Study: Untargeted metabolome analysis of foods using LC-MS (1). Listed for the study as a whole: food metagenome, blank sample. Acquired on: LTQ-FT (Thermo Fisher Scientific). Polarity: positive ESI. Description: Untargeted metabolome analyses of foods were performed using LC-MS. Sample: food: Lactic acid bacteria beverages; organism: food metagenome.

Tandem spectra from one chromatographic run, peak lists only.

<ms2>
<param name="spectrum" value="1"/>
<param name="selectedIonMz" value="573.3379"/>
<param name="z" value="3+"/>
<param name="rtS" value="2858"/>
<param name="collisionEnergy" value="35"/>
<Mz>231.242 441.349 496.617 497.262 525.248 528.249 529.065 534.528 561.638 630.878 639.507 735.777 744.686 745.635 800.961 801.660 1691.710</Mz>
<y>20 22 43 22 28 42 27 999 67 32 97 29 843 56 302 270 35</y>
</ms2>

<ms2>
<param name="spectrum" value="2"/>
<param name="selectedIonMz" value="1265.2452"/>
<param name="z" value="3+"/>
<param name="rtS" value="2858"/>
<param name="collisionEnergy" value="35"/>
<Mz>1831.162 1839.354 1896.896 1899.222 1912.879 1928.288 1947.152 1949.783 1954.023 1955.538 1957.022 1966.556 1978.559 1979.763 1980.569 1994.685 1999.096 1999.907</Mz>
<y>241 66 85 153 96 45 50 120 182 320 106 153 999 61 186 41 52 66</y>
</ms2>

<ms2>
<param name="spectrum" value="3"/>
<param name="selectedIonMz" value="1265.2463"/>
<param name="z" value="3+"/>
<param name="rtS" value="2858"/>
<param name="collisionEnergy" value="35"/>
<Mz>1880.983 1906.271 1914.120 1918.663 1929.470 1942.320 1944.918 1947.317 1954.088 1959.979 1966.064 1967.498 1979.783 1985.402 1990.424 1992.923 1994.115 1995.033</Mz>
<y>295 862 322 180 255 245 160 306 286 167 225 999 680 750 603 173 326 532</y>
</ms2>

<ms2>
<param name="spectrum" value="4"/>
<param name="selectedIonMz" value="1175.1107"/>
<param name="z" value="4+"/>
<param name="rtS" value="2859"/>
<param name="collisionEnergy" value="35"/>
<Mz>1280.302 1317.912 1351.773 1376.729 1389.506 1404.443 1418.468 1447.768 1453.518 1459.025 1490.162 1840.850 1867.121 1942.008 1959.980 1967.309 1990.229 1995.912</Mz>
<y>106 47 253 54 82 92 69 57 999 50 139 52 40 51 172 49 61 136</y>
</ms2>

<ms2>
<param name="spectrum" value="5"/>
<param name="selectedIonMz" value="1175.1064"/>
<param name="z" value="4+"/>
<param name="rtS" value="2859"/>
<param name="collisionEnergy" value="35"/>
<Mz>1246.513 1280.305 1351.639 1389.237 1404.245 1418.161 1447.491 1453.360 1458.879 1489.861 1901.694 1923.278 1941.649 1949.407 1951.328 1993.040 1997.151 1998.065</Mz>
<y>73 118 239 87 161 101 106 999 77 135 125 69 78 193 106 135 92 215</y>
</ms2>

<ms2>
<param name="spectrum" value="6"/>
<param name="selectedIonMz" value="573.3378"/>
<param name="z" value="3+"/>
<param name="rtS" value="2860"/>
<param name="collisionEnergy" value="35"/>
<Mz>441.338 496.696 525.097 528.632 533.927 534.544 536.241 561.734 639.704 735.562 736.193 744.716 745.635 800.990 801.593</Mz>
<y>23 101 31 68 26 999 20 42 102 30 39 792 55 349 321</y>
</ms2>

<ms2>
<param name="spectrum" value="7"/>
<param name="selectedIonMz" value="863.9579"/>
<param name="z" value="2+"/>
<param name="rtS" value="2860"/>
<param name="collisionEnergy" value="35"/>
<Mz>463.150 655.510 691.004 707.338 734.064 735.591 747.777 933.930 1019.580 1020.775 1071.613 1146.428 1263.617 1264.602 1370.588 1426.805 1482.783 1483.587</Mz>
<y>142 358 95 198 114 181 141 176 331 290 999 117 291 240 105 114 859 148</y>
</ms2>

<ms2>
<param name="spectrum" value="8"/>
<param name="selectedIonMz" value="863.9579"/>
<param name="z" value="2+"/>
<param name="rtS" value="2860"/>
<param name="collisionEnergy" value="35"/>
<Mz>463.093 655.909 656.531 707.422 790.988 1020.020 1020.691 1021.889 1071.509 1072.618 1167.665 1263.856 1264.681 1370.670 1427.627 1465.716 1483.637 1484.768</Mz>
<y>88 108 356 334 39 150 406 53 751 88 42 64 351 48 130 55 999 85</y>
</ms2>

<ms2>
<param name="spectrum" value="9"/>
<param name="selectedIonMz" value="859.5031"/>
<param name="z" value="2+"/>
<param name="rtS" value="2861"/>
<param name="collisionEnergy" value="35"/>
<Mz>732.061 736.442 744.891 745.562 746.302 793.305 802.011 802.752 851.603 852.320 1096.718 1152.826 1153.799 1261.883 1262.770 1279.755 1462.926 1472.979</Mz>
<y>706 154 115 253 97 226 726 184 999 249 130 199 305 181 176 159 100 102</y>
</ms2>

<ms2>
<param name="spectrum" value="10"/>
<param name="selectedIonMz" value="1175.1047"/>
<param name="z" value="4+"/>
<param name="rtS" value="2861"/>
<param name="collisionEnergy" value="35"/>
<Mz>1280.094 1280.940 1318.150 1351.831 1352.472 1389.500 1404.463 1418.649 1447.749 1453.707 1485.957 1490.277 1837.180 1858.167 1929.657 1976.722 1982.702 1988.699</Mz>
<y>52 58 51 128 72 54 56 99 82 999 43 109 50 52 85 62 243 68</y>
</ms2>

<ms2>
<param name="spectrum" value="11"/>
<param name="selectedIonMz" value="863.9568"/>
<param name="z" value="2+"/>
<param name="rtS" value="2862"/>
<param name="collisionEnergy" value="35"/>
<Mz>442.407 655.356 656.498 707.403 764.484 845.991 988.979 993.782 1019.466 1020.676 1071.618 1263.647 1264.703 1427.694 1482.632 1483.597 1484.270 1550.236</Mz>
<y>66 92 677 405 76 119 72 104 181 599 965 261 277 303 999 570 147 95</y>
</ms2>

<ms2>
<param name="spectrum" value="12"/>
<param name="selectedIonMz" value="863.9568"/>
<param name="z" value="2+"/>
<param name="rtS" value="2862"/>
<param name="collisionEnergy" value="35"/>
<Mz>244.138 300.052 463.195 656.359 689.268 707.429 1020.029 1020.632 1071.534 1072.754 1263.827 1264.653 1265.447 1370.695 1427.752 1465.771 1483.697 1484.842</Mz>
<y>50 41 100 540 34 506 84 617 759 97 77 393 41 41 92 54 999 103</y>
</ms2>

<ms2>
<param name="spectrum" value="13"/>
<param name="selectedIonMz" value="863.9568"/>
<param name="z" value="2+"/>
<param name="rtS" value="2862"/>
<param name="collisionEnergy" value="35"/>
<Mz>463.297 656.389 657.325 707.367 708.400 1020.595 1021.586 1071.482 1072.507 1073.513 1264.560 1265.661 1266.884 1427.856 1428.842 1483.725 1484.734 1485.670</Mz>
<y>131 508 126 419 201 470 313 513 566 63 254 475 69 106 99 436 999 132</y>
</ms2>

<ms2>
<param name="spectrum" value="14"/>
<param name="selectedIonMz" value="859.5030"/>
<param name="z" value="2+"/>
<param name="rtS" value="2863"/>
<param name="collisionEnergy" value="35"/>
<Mz>731.616 732.287 736.635 745.610 793.299 801.959 802.679 851.806 1095.853 1096.751 1152.859 1153.764 1154.794 1261.902 1262.811 1278.860 1279.792 1463.061</Mz>
<y>203 375 126 246 184 507 228 999 81 80 148 137 75 119 144 73 113 77</y>
</ms2>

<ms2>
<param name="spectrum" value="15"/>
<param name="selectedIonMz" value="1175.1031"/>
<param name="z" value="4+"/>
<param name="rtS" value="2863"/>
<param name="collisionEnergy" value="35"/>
<Mz>1113.588 1246.965 1280.548 1318.093 1352.107 1376.697 1377.389 1389.860 1404.494 1418.727 1447.609 1453.525 1454.135 1486.048 1490.390 1975.448 1982.979 1987.532</Mz>
<y>50 61 173 118 260 66 59 106 150 139 130 999 364 75 212 52 77 99</y>
</ms2>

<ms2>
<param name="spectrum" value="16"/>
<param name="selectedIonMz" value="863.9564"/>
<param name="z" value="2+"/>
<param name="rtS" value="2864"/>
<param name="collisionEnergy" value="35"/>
<Mz>463.199 656.598 707.398 790.551 828.163 855.094 1020.384 1021.014 1058.468 1071.643 1083.656 1157.240 1246.587 1264.513 1427.837 1465.673 1482.692 1483.728</Mz>
<y>155 506 260 104 93 62 452 325 62 999 126 106 187 562 184 183 367 843</y>
</ms2>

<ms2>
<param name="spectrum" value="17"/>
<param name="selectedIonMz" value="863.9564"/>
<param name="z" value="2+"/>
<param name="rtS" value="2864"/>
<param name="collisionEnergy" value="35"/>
<Mz>244.174 463.160 656.342 707.422 708.375 1019.901 1020.584 1021.707 1071.550 1072.626 1264.656 1265.715 1370.623 1427.735 1465.658 1483.211 1483.857 1484.752</Mz>
<y>70 91 880 443 35 75 611 34 999 79 545 42 74 123 31 301 995 145</y>
</ms2>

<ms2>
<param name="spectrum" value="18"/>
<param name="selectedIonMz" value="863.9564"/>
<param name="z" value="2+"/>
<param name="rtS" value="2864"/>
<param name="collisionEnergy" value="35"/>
<Mz>463.264 656.382 657.367 689.470 707.375 708.385 791.364 1020.580 1021.578 1071.521 1072.591 1264.644 1265.702 1427.681 1428.694 1483.165 1483.807 1484.733</Mz>
<y>132 918 238 70 729 211 62 880 333 999 683 584 363 150 103 133 887 911</y>
</ms2>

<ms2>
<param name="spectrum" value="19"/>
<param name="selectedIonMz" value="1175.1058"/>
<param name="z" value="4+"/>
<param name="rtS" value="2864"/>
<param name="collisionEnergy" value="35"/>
<Mz>1246.787 1280.050 1280.918 1351.692 1376.643 1404.789 1418.554 1453.363 1454.020 1490.424 1872.988 1942.656 1954.419 1960.388 1962.439 1967.324 1970.215 1998.475</Mz>
<y>112 125 94 262 109 100 167 999 969 95 212 128 197 338 151 470 209 311</y>
</ms2>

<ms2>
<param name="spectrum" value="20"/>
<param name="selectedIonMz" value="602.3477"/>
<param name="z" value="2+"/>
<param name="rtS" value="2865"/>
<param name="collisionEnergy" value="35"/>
<Mz>205.070 251.210 292.244 402.353 420.263 461.410 500.360 533.366 536.858 584.349 584.974 593.430 671.535 725.603 743.444 784.525 912.602 999.657</Mz>
<y>75 58 186 52 149 648 185 87 85 126 70 336 178 41 999 422 779 442</y>
</ms2>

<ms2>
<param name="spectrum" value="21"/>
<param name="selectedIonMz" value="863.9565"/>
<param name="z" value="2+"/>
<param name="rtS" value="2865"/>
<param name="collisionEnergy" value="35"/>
<Mz>244.230 463.264 656.413 657.511 707.348 708.420 1020.620 1021.686 1071.535 1072.634 1264.627 1265.671 1370.757 1371.707 1427.851 1428.758 1483.747 1484.770</Mz>
<y>55 128 859 185 695 149 708 312 999 535 585 375 92 52 134 95 999 781</y>
</ms2>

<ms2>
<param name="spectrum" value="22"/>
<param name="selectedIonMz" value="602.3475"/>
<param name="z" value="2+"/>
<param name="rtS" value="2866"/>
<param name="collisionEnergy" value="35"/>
<Mz>205.121 292.165 402.234 420.307 461.312 491.615 500.339 533.352 536.840 584.501 593.466 671.482 743.537 744.615 784.523 912.606 913.646 999.625</Mz>
<y>72 234 68 128 742 73 243 99 57 261 444 154 999 84 415 901 66 348</y>
</ms2>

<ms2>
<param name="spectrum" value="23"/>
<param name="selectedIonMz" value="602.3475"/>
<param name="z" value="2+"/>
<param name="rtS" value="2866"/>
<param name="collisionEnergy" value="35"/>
<Mz>292.204 420.304 461.319 462.333 500.644 533.271 537.083 585.105 593.641 671.418 743.428 744.454 784.551 785.659 912.609 913.563 999.675 1000.719</Mz>
<y>235 202 720 145 322 122 168 141 629 235 999 331 395 163 652 270 313 137</y>
</ms2>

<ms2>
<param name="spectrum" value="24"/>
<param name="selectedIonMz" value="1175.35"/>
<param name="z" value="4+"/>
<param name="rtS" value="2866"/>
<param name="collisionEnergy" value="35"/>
<Mz>1453.334 1842.699 1896.854 1905.190 1915.985 1923.830 1949.515 1951.234 1954.343 1955.563 1958.001 1960.704 1968.031 1976.841 1977.912 1984.863 1985.754 1994.196</Mz>
<y>100 75 468 66 58 71 309 70 78 999 211 82 169 82 55 221 136 218</y>
</ms2>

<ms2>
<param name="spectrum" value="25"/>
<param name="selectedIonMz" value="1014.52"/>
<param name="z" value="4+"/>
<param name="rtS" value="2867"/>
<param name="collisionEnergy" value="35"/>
<Mz>1189.396 1238.289 1238.941 1766.789 1790.479 1864.649 1884.851 1937.601 1945.749 1953.713 1964.626 1976.238 1987.106 1990.982 1991.802 1994.148 1997.021 1999.224</Mz>
<y>237 999 178 120 189 144 514 245 285 121 224 844 226 215 136 118 702 674</y>
</ms2>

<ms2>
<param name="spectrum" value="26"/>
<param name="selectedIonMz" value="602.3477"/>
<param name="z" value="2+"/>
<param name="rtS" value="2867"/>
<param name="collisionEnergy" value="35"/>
<Mz>205.087 292.141 402.339 420.231 461.410 500.304 533.245 536.849 584.538 593.451 671.557 725.551 743.424 784.538 912.573 913.580 935.635 999.673</Mz>
<y>59 203 60 103 771 207 92 160 169 411 150 48 999 375 783 48 54 340</y>
</ms2>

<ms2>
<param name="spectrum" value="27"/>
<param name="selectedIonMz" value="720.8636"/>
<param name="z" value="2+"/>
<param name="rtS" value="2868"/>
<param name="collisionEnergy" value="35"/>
<Mz>315.214 535.345 549.337 591.867 604.063 623.208 629.577 632.317 755.563 809.509 858.884 883.471 892.306 902.482 1055.365 1069.639 1126.406 1254.439</Mz>
<y>73 462 438 364 105 67 63 587 75 732 55 295 451 48 253 147 725 999</y>
</ms2>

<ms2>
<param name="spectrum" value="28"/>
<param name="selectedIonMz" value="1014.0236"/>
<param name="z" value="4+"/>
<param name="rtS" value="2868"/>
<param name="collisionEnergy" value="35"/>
<Mz>1839.419 1887.374 1890.616 1896.975 1945.246 1957.680 1962.923 1967.859 1969.720 1971.486 1972.184 1972.861 1974.112 1987.050 1990.943 1992.875 1994.940 1998.795</Mz>
<y>96 51 44 97 42 103 80 179 176 96 43 56 88 65 999 43 66 61</y>
</ms2>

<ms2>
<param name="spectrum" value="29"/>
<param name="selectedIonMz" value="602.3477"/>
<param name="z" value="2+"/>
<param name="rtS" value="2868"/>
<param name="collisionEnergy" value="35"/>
<Mz>292.217 420.255 461.277 462.375 500.371 501.006 537.032 584.581 593.624 671.460 743.450 744.449 784.539 785.630 912.584 913.601 999.580 1000.604</Mz>
<y>238 188 808 146 198 99 151 194 678 163 999 342 402 224 714 400 319 122</y>
</ms2>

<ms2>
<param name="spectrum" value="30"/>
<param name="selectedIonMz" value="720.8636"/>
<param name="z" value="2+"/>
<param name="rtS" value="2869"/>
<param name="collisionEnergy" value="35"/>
<Mz>315.234 386.320 535.337 536.149 549.350 592.104 632.235 755.430 809.547 810.466 892.166 893.035 1055.353 1069.589 1126.277 1127.428 1254.469 1255.331</Mz>
<y>143 146 773 153 660 540 686 143 855 309 647 145 288 245 947 233 999 402</y>
</ms2>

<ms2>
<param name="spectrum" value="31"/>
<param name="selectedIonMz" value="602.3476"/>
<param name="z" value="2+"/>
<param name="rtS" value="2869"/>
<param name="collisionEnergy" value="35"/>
<Mz>292.171 420.295 461.299 462.384 500.504 533.267 537.134 584.512 593.600 671.430 743.441 744.460 784.570 785.509 912.577 913.588 999.617 1000.653</Mz>
<y>316 242 908 122 264 126 261 216 551 251 999 281 411 119 820 288 346 133</y>
</ms2>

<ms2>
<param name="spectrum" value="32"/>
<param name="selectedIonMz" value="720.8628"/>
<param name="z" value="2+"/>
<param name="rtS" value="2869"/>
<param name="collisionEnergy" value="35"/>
<Mz>315.167 386.424 535.357 549.351 591.970 604.221 632.308 693.548 710.022 712.035 755.419 809.561 883.486 892.233 1055.203 1069.731 1126.347 1254.430</Mz>
<y>114 71 513 246 391 59 590 138 44 65 58 656 147 431 205 137 999 776</y>
</ms2>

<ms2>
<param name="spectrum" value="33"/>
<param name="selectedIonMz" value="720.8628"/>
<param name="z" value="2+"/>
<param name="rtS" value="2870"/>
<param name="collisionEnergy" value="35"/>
<Mz>315.321 386.335 535.457 549.349 592.061 604.225 632.190 809.451 810.616 883.428 892.255 893.320 1055.326 1069.604 1126.343 1127.549 1254.337 1255.408</Mz>
<y>144 115 749 524 373 115 641 940 138 196 684 118 338 175 859 144 999 309</y>
</ms2>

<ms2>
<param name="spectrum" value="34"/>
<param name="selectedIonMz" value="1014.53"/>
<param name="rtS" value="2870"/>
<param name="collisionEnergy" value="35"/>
<Mz>341.174 488.514 674.317 786.147 803.618 818.505 827.153 835.830 839.497 869.302 933.730 936.371 944.469 953.405 963.905 971.239 977.407 1003.927</Mz>
<y>455 295 177 159 212 200 164 257 534 200 290 213 410 247 270 999 288 138</y>
</ms2>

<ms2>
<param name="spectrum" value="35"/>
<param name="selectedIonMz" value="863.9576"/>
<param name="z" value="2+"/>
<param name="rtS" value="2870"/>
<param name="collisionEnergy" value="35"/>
<Mz>463.281 656.381 657.392 658.412 707.447 708.402 1020.641 1021.589 1022.567 1071.597 1072.690 1073.583 1265.643 1266.757 1428.833 1483.772 1484.736 1485.795</Mz>
<y>107 420 407 128 312 261 302 411 252 150 702 528 255 487 139 108 347 999</y>
</ms2>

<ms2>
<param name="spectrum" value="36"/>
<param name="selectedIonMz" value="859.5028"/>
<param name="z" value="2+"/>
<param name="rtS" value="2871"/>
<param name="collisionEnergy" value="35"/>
<Mz>624.637 633.064 672.647 731.193 735.817 742.331 744.654 792.168 801.091 850.765 898.715 1094.807 1151.735 1152.954 1260.865 1264.972 1277.794 1461.118</Mz>
<y>155 145 191 999 273 155 598 489 993 996 258 396 646 145 480 173 297 240</y>
</ms2>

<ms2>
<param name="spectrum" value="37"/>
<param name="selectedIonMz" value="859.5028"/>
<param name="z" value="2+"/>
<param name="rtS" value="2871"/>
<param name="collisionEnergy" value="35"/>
<Mz>550.347 672.624 731.243 735.759 744.655 792.396 801.196 850.784 1094.772 1151.807 1152.955 1260.704 1261.806 1264.788 1277.751 1278.805 1461.944 1470.871</Mz>
<y>115 133 750 243 609 390 900 999 256 525 233 394 293 122 212 155 141 142</y>
</ms2>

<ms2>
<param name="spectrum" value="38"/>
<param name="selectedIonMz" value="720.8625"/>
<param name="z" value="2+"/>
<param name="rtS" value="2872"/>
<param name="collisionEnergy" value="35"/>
<Mz>315.270 386.168 535.492 549.365 591.914 604.292 632.212 693.723 755.193 809.439 822.222 883.579 892.228 972.617 1055.250 1069.530 1126.352 1254.415</Mz>
<y>102 141 627 487 393 74 438 131 67 999 91 144 606 70 270 117 960 845</y>
</ms2>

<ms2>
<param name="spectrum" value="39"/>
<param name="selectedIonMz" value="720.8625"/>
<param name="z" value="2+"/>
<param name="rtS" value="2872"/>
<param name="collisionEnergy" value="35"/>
<Mz>315.187 535.447 549.332 592.113 604.263 623.275 632.160 809.509 810.543 883.478 892.351 893.294 1055.318 1069.652 1126.311 1127.379 1254.309 1255.543</Mz>
<y>142 704 602 395 100 102 571 999 143 212 660 103 313 246 774 189 877 351</y>
</ms2>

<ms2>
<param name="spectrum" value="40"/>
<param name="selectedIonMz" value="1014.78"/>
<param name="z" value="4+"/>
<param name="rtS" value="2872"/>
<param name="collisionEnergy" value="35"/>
<Mz>341.344 1134.512 1189.698 1238.619 1271.218 1876.484 1916.657 1940.393 1941.200 1944.972 1970.280 1970.936 1980.289 1984.458 1986.921 1991.419 1994.533 1995.298</Mz>
<y>26 23 74 999 52 37 28 30 123 34 128 55 489 443 69 45 41 27</y>
</ms2>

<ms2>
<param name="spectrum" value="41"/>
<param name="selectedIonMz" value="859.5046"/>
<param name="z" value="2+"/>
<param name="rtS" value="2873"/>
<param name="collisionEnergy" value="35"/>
<Mz>437.075 672.650 731.194 735.677 744.702 792.379 801.208 850.767 898.672 1094.773 1151.799 1152.904 1260.671 1261.746 1277.783 1278.852 1471.010 1471.906</Mz>
<y>118 125 908 168 405 293 999 768 157 241 459 265 409 190 245 133 158 114</y>
</ms2>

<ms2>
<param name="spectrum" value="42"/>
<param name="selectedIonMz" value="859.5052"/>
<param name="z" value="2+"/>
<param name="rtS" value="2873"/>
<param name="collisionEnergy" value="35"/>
<Mz>550.207 672.569 731.004 735.886 744.536 792.186 800.936 801.664 850.641 898.728 959.705 1094.728 1151.746 1260.674 1264.971 1277.800 1460.934 1470.879</Mz>
<y>185 252 932 483 611 471 999 223 982 246 206 379 680 523 177 380 224 204</y>
</ms2>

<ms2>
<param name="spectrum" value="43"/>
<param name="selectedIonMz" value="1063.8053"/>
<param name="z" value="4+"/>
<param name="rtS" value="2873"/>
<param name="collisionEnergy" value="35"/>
<Mz>1255.824 1304.822 1929.416 1934.948 1939.873 1942.986 1954.763 1955.633 1957.424 1961.854 1966.805 1971.288 1973.015 1974.266 1984.215 1985.751 1992.649 1999.145</Mz>
<y>172 999 120 116 123 369 127 150 461 193 161 322 269 178 746 200 198 123</y>
</ms2>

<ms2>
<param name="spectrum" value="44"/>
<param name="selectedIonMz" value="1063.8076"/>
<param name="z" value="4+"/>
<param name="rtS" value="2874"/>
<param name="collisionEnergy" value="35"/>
<Mz>1212.413 1255.949 1304.959 1305.624 1337.355 1914.586 1923.319 1924.680 1926.446 1937.121 1942.407 1954.752 1969.033 1978.381 1980.754 1983.415 1994.661 1997.508</Mz>
<y>40 112 999 85 77 149 34 40 211 152 136 80 70 34 39 300 37 51</y>
</ms2>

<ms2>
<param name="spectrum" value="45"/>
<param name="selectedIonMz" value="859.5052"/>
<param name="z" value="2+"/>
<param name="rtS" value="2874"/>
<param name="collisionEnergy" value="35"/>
<Mz>441.289 731.248 735.940 744.728 792.633 801.010 801.633 850.893 851.735 898.657 1094.857 1151.861 1152.785 1260.715 1261.720 1277.862 1278.929 1470.854</Mz>
<y>107 803 157 370 228 509 404 999 154 112 130 320 288 225 140 139 104 125</y>
</ms2>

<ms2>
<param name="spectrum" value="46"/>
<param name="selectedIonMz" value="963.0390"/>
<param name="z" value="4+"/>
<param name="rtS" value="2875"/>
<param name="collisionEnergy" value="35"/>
<Mz>900.390 905.855 919.423 934.061 984.795 1036.797 1094.707 1137.252 1151.841 1195.398 1207.303 1868.622 1903.753 1913.831 1932.342 1934.446 1950.952 1994.462</Mz>
<y>393 263 454 999 268 499 174 773 175 159 926 290 392 148 358 158 181 279</y>
</ms2>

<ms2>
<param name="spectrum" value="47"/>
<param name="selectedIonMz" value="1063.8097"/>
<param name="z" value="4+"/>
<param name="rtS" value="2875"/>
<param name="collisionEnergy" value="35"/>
<Mz>1255.837 1304.831 1337.116 1859.120 1905.815 1936.057 1946.178 1947.635 1950.399 1966.841 1969.647 1975.091 1983.995 1984.928 1985.989 1989.370 1996.519 1997.275</Mz>
<y>56 999 57 270 74 37 164 93 118 57 61 36 58 344 46 43 75 159</y>
</ms2>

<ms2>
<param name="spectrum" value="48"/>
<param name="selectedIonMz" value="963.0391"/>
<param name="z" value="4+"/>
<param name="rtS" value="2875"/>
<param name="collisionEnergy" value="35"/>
<Mz>792.477 888.591 1207.017 1887.289 1924.323 1937.058 1942.593 1951.102 1952.075 1962.664 1972.521 1976.307 1980.148 1983.508 1989.256 1991.011 1993.916 1999.752</Mz>
<y>126 99 150 97 616 126 164 112 238 999 123 196 305 110 162 198 264 265</y>
</ms2>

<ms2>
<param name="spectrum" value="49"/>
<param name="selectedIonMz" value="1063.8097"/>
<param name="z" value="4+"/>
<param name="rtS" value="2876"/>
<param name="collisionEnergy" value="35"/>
<Mz>1305.035 1729.374 1899.598 1901.408 1927.117 1931.030 1936.350 1950.779 1951.568 1965.900 1967.506 1969.923 1971.254 1973.988 1981.765 1982.903 1995.876 1997.604</Mz>
<y>332 125 176 128 377 207 532 571 798 281 195 167 999 448 493 199 126 120</y>
</ms2>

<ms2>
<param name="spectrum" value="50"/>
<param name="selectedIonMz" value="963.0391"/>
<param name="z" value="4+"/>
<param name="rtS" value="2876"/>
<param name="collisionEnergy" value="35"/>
<Mz>742.423 898.639 900.154 900.814 905.615 919.484 934.069 984.806 1036.966 1137.355 1151.818 1195.388 1207.424 1379.434 1950.750 1965.840 1982.166 1989.949</Mz>
<y>101 108 287 104 171 365 890 118 441 785 159 194 999 97 262 140 151 235</y>
</ms2>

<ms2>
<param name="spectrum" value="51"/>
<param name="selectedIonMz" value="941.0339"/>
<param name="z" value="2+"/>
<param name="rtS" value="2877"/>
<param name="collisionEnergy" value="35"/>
<Mz>730.319 731.026 787.487 811.841 825.972 868.665 873.796 882.591 898.730 923.681 983.478 1090.802 1094.750 1139.659 1151.740 1264.831 1440.817 1460.942</Mz>
<y>130 126 80 87 436 96 135 999 109 90 124 78 258 137 388 133 380 224</y>
</ms2>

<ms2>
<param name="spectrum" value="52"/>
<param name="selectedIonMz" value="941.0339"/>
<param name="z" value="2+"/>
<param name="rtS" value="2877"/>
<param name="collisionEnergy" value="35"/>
<Mz>730.419 731.134 787.430 826.245 873.872 882.740 898.674 983.506 1090.853 1094.713 1139.665 1151.792 1152.817 1264.798 1440.828 1441.845 1460.969 1462.024</Mz>
<y>136 107 70 529 113 999 107 90 83 114 95 296 138 76 268 139 144 96</y>
</ms2>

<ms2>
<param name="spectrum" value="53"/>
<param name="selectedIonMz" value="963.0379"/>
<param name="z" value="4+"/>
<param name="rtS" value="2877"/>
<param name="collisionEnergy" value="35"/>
<Mz>900.312 905.736 919.347 933.984 984.817 1036.840 1094.778 1137.302 1151.853 1195.414 1207.234 1349.959 1378.532 1912.915 1940.273 1961.914 1968.863 1980.741</Mz>
<y>315 121 352 999 110 542 109 661 155 139 873 133 183 107 154 119 189 279</y>
</ms2>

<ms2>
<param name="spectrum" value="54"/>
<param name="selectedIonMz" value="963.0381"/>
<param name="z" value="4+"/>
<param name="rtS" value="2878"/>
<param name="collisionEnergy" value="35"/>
<Mz>900.306 919.313 933.851 1137.108 1207.190 1378.392 1901.946 1905.237 1953.483 1955.689 1963.363 1970.620 1971.353 1985.413 1989.920 1991.771 1994.902 1996.746</Mz>
<y>289 569 628 547 827 175 741 501 973 220 889 248 939 351 267 319 595 999</y>
</ms2>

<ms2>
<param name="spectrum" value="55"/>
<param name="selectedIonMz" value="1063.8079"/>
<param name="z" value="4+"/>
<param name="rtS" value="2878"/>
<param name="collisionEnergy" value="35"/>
<Mz>1212.451 1255.858 1299.107 1304.804 1792.652 1870.454 1877.401 1930.987 1959.270 1966.483 1970.204 1971.367 1977.318 1979.562 1984.326 1988.002 1990.464 1999.111</Mz>
<y>35 117 42 999 46 50 33 40 49 143 66 34 50 73 63 65 45 34</y>
</ms2>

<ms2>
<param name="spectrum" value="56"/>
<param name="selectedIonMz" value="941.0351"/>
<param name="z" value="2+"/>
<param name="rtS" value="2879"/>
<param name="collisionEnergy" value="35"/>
<Mz>730.501 731.388 787.474 826.292 868.603 882.803 898.647 983.508 1090.646 1094.718 1139.651 1151.823 1152.828 1264.809 1440.849 1441.894 1461.002 1462.022</Mz>
<y>186 167 65 641 65 999 111 75 66 181 120 398 132 131 233 139 163 129</y>
</ms2>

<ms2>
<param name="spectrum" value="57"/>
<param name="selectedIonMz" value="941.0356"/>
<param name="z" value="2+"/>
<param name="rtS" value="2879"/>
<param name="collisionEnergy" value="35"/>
<Mz>441.388 730.370 731.066 787.510 795.549 811.967 826.092 868.509 873.870 882.627 898.691 983.500 1094.769 1139.739 1151.781 1264.747 1440.796 1461.014</Mz>
<y>56 151 172 75 98 64 492 129 66 999 124 81 199 131 467 128 384 259</y>
</ms2>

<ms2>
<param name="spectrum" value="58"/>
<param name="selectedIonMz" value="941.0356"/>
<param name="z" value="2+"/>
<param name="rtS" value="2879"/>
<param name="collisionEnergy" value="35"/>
<Mz>730.578 731.557 795.664 826.201 827.057 882.783 883.589 898.640 1094.730 1139.748 1140.787 1151.832 1152.810 1264.795 1440.872 1441.861 1460.990 1461.987</Mz>
<y>232 181 83 597 107 999 290 106 122 90 82 380 215 117 223 153 145 133</y>
</ms2>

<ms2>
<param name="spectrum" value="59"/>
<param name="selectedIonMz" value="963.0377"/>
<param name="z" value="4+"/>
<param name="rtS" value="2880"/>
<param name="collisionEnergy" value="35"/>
<Mz>900.392 905.723 919.464 933.959 984.594 1036.727 1094.623 1137.177 1151.771 1195.344 1207.213 1838.300 1947.038 1959.149 1964.896 1994.802 1996.748 1999.615</Mz>
<y>423 155 274 792 115 481 102 512 173 178 999 94 416 183 127 473 183 251</y>
</ms2>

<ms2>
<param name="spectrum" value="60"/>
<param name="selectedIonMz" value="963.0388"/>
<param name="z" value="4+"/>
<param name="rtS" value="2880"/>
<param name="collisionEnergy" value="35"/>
<Mz>900.323 919.070 933.916 1137.124 1207.090 1883.631 1916.639 1926.547 1942.630 1949.308 1954.810 1955.745 1964.493 1980.684 1990.777 1993.029 1997.287 1999.314</Mz>
<y>273 172 426 459 472 175 138 411 167 185 157 885 205 154 999 144 296 195</y>
</ms2>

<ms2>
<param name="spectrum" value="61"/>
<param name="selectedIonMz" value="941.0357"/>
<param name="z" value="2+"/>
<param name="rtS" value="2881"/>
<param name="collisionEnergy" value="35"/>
<Mz>421.136 730.895 787.446 825.985 826.602 868.732 873.909 882.798 898.694 1094.659 1139.703 1151.824 1152.894 1264.838 1440.805 1441.903 1461.115 1462.007</Mz>
<y>73 281 83 367 264 93 81 999 135 150 109 328 140 132 246 195 165 116</y>
</ms2>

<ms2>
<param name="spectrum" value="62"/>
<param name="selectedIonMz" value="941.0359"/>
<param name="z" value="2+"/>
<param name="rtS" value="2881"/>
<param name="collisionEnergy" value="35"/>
<Mz>441.368 730.394 731.090 742.477 787.438 817.380 825.995 873.782 882.623 898.626 983.422 1090.668 1094.768 1139.779 1151.760 1264.840 1440.836 1460.969</Mz>
<y>65 174 117 61 91 67 490 88 999 152 97 77 160 167 452 126 388 280</y>
</ms2>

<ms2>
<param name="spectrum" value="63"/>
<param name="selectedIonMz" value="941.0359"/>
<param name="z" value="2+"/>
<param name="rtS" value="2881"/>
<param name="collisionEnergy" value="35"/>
<Mz>730.578 731.610 826.288 827.116 874.217 882.857 883.643 898.670 1094.812 1095.828 1139.755 1151.827 1152.854 1264.810 1440.843 1441.846 1461.053 1462.023</Mz>
<y>223 154 627 141 103 999 199 112 143 109 85 354 236 88 260 184 154 125</y>
</ms2>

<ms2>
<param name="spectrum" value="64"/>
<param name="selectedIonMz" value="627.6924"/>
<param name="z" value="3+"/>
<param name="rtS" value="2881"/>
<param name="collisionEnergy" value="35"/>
<Mz>441.341 513.520 551.103 579.396 588.834 589.981 721.019 826.164 882.720</Mz>
<y>20 21 85 30 879 23 151 999 979</y>
</ms2>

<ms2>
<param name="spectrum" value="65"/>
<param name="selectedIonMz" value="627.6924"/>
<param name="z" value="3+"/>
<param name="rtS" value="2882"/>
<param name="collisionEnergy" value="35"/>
<Mz>441.394 513.325 548.040 551.024 570.441 576.488 579.437 588.687 589.853 720.960 825.973 826.577 882.505 883.238</Mz>
<y>38 30 30 105 33 23 35 873 38 166 999 34 916 28</y>
</ms2>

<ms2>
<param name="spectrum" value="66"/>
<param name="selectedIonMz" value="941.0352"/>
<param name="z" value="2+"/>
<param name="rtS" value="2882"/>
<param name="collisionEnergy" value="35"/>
<Mz>730.451 731.387 826.292 827.116 873.842 882.580 883.236 898.615 1094.727 1095.768 1139.738 1151.806 1152.747 1265.819 1440.909 1441.898 1460.912 1461.975</Mz>
<y>214 260 928 192 149 879 999 165 184 136 153 451 333 130 312 271 222 174</y>
</ms2>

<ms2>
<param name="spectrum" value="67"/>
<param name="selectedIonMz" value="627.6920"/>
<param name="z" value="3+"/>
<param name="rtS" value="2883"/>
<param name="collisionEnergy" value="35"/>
<Mz>441.375 551.070 579.628 588.819 721.080 826.215 827.131 882.720 883.753</Mz>
<y>26 60 36 887 154 999 25 979 20</y>
</ms2>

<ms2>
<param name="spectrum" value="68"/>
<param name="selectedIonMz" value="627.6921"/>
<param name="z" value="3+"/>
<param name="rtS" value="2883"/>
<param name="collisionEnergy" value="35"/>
<Mz>441.350 551.018 570.512 579.423 588.654 589.746 720.956 817.306 826.011 826.913 882.530 883.236 1808.322</Mz>
<y>38 134 37 26 916 29 168 21 999 39 947 45 23</y>
</ms2>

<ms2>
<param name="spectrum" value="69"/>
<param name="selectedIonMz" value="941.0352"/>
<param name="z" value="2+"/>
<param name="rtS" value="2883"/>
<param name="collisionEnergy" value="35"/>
<Mz>730.458 731.485 732.223 826.838 827.590 874.508 883.165 883.782 1095.740 1096.711 1151.830 1152.748 1153.913 1266.824 1441.863 1442.853 1462.060 1463.053</Mz>
<y>96 290 212 746 120 119 584 999 109 114 145 331 190 96 219 264 122 150</y>
</ms2>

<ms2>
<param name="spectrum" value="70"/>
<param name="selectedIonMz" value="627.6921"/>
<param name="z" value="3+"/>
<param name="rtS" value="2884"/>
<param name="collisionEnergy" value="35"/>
<Mz>441.395 551.124 551.734 570.598 579.518 588.987 591.181 721.202 826.357 882.810 883.678 1857.952</Mz>
<y>34 102 24 25 54 999 21 168 923 863 99 39</y>
</ms2>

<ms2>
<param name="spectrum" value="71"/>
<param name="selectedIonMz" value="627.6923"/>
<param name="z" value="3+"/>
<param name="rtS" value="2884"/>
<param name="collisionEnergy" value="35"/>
<Mz>231.148 441.412 551.048 579.382 588.857 590.401 720.982 721.623 826.189 882.705 883.659</Mz>
<y>21 25 96 33 964 29 127 35 999 980 23</y>
</ms2>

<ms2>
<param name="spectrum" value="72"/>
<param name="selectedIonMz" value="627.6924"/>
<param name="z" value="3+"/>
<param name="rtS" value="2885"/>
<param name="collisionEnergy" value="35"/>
<Mz>441.325 550.880 576.449 579.392 588.702 590.059 720.993 826.022 882.517 883.200 1778.918</Mz>
<y>20 62 29 46 999 50 143 940 937 41 32</y>
</ms2>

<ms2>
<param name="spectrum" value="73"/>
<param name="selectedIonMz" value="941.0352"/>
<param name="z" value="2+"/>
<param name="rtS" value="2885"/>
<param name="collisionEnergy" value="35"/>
<Mz>730.502 731.664 795.976 826.445 827.136 869.415 874.505 883.327 884.167 1095.763 1151.821 1152.787 1153.818 1265.889 1441.839 1442.849 1462.060 1463.061</Mz>
<y>99 186 78 378 369 80 100 999 153 114 106 278 138 89 241 188 148 103</y>
</ms2>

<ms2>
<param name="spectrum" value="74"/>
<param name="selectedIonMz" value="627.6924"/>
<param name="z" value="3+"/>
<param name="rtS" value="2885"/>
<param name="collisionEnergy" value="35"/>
<Mz>441.271 551.137 576.540 588.925 590.557 721.143 826.235 827.074 882.837</Mz>
<y>24 66 25 965 22 141 956 85 999</y>
</ms2>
